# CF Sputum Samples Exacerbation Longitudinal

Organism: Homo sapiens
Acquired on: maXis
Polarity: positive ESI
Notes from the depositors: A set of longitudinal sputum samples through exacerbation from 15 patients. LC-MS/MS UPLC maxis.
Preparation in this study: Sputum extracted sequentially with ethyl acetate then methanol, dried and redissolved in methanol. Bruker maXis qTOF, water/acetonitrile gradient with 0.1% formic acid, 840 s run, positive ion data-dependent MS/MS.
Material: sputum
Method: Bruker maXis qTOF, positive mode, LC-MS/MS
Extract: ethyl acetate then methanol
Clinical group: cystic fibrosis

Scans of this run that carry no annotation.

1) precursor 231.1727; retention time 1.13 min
* (212.9209 1000)
* (158.9285 973)
* (136.0059 764)
* (192.9559 664)
* (200.9519 664)
* (221.9263 664)
* (187.0553 655)
* (183.9267 646)
* (212.9403 618)
* (194.9107 609)
* (176.9264 600)
* (213.9149 600)
* (163.9084 591)
* (176.9740 582)
* (191.9399 573)
* (170.9643 563)
* (196.9127 563)
* (167.0614 555)
* (89.9519 545)
* (142.9818 545)
* (169.9445 527)
* (185.0464 527)

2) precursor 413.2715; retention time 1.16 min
* (292.9103 1000)
* (334.8639 955)
* (274.8991 872)
* (372.8775 551)
* (350.8813 519)
* (314.8629 500)
* (340.8488 481)
* (348.9987 481)
* (134.9496 461)
* (347.8805 449)
* (143.0294 442)
* (337.8279 442)
* (359.8866 442)
* (408.1287 429)
* (358.8819 423)
* (96.0427 417)
* (353.8820 417)
* (377.2314 417)
* (279.8943 410)
* (254.9867 404)
* (324.2245 404)
* (360.3625 397)

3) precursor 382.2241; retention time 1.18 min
* (129.1044 1000)
* (130.0473 900)
* (299.6905 817)
* (331.2166 767)
* (295.1985 758)
* (291.9071 750)
* (262.9367 725)
* (310.8835 683)
* (328.8568 667)
* (291.6827 650)
* (309.8632 625)
* (291.1833 608)
* (186.1285 600)
* (289.1492 592)
* (312.3837 583)
* (317.2213 567)
* (366.8633 567)
* (204.1379 558)
* (285.8624 550)
* (308.9092 550)
* (313.6618 550)
* (290.8958 542)

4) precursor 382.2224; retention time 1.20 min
* (331.2184 1000)
* (232.9223 928)
* (129.1052 719)
* (313.2142 662)
* (309.6951 633)
* (339.4173 604)
* (204.1425 597)
* (374.2328 597)
* (330.8990 561)
* (306.9693 554)
* (293.1733 547)
* (313.2364 540)
* (115.0846 532)
* (343.3518 518)
* (282.8655 511)
* (314.2135 503)
* (336.9761 496)
* (127.0822 489)
* (299.8972 489)
* (276.8925 482)
* (355.7193 482)
* (317.9200 475)

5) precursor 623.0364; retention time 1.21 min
* (623.0380 1000)
* (540.0113 461)
* (477.9967 252)
* (441.1068 169)
* (620.9019 169)
* (558.0245 155)
* (428.8566 151)
* (371.9007 148)
* (405.3472 146)
* (439.8621 141)
* (495.3495 141)
* (419.8431 139)
* (516.8117 134)
* (376.9184 132)
* (372.9031 129)
* (321.1324 127)
* (509.5038 127)
* (398.9536 125)
* (286.9469 122)
* (451.2674 122)
* (350.8825 120)
* (410.8593 120)

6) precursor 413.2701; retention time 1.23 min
* (370.8845 1000)
* (310.9184 521)
* (328.9289 521)
* (316.8524 510)
* (292.9078 500)
* (352.8757 490)
* (332.8699 443)
* (239.9236 396)
* (362.4282 370)
* (366.8556 370)
* (305.3570 359)
* (185.0519 354)
* (324.8952 354)
* (328.3868 349)
* (180.9409 339)
* (180.0746 323)
* (294.8318 323)
* (321.2001 323)
* (362.3752 323)
* (275.9032 318)
* (301.1462 302)
* (394.1938 302)

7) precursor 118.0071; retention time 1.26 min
* (97.9932 1000)
* (106.9625 1000)

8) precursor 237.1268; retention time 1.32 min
* (218.9376 1000)
* (120.0811 937)
* (216.9421 786)
* (200.9308 736)
* (110.0722 723)
* (219.9355 622)
* (183.9156 547)
* (194.9321 484)
* (201.9576 465)
* (178.9222 453)
* (104.9569 446)
* (155.9162 446)
* (203.9251 440)
* (198.9398 434)
* (210.9215 434)
* (204.9467 428)
* (120.9523 415)
* (179.9224 402)
* (182.9121 396)
* (172.8889 390)
* (190.9266 384)
* (208.9348 377)

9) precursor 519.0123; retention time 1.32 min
* (442.4968 1000)
* (507.5005 785)
* (516.4951 724)
* (424.4831 638)
* (409.6822 621)
* (389.8397 604)
* (409.3439 604)
* (480.4782 595)
* (442.9895 586)
* (406.8231 569)
* (440.3882 569)
* (393.3289 561)
* (410.3471 561)
* (450.7391 543)
* (481.4602 543)
* (376.8682 526)
* (388.8501 526)
* (456.7887 500)
* (220.9342 491)
* (451.4993 483)
* (344.0861 466)
* (421.3901 466)

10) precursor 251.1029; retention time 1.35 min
* (234.9485 1000)
* (216.9412 935)
* (200.9475 633)
* (230.9366 518)
* (239.9297 503)
* (154.0270 496)
* (201.9468 496)
* (210.9389 496)
* (206.9431 489)
* (118.9536 482)
* (224.9637 482)
* (181.9328 475)
* (190.9404 468)
* (184.9301 460)
* (108.9933 453)
* (162.9341 453)
* (201.0338 453)
* (140.0367 446)
* (145.9503 446)
* (155.9720 446)
* (172.1178 446)
* (174.9597 446)

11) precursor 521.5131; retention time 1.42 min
* (507.5004 1000)
* (442.4998 562)
* (379.9421 396)
* (389.8289 373)
* (408.3580 346)
* (442.9883 346)
* (481.5006 336)
* (447.9168 327)
* (519.3287 323)
* (489.5068 313)
* (424.4785 309)
* (390.1423 304)
* (451.4958 300)
* (357.2299 295)
* (399.8685 290)
* (411.7997 290)
* (381.6626 286)
* (483.3092 281)
* (498.4969 281)
* (385.3612 277)
* (356.8387 272)
* (507.6547 272)

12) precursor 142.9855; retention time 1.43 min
* (133.9829 1000)
* (124.9742 854)
* (142.9845 650)
* (134.9417 522)
* (97.9621 484)
* (138.9531 433)
* (115.0548 420)
* (98.9589 401)
* (122.0162 395)
* (104.0109 363)
* (115.9727 331)
* (116.0499 331)
* (101.9469 318)
* (128.0488 312)
* (97.9873 306)
* (117.0769 299)
* (106.9625 293)
* (116.9348 268)
* (130.0723 229)
* (88.9993 191)
* (141.0549 178)
* (98.0109 127)
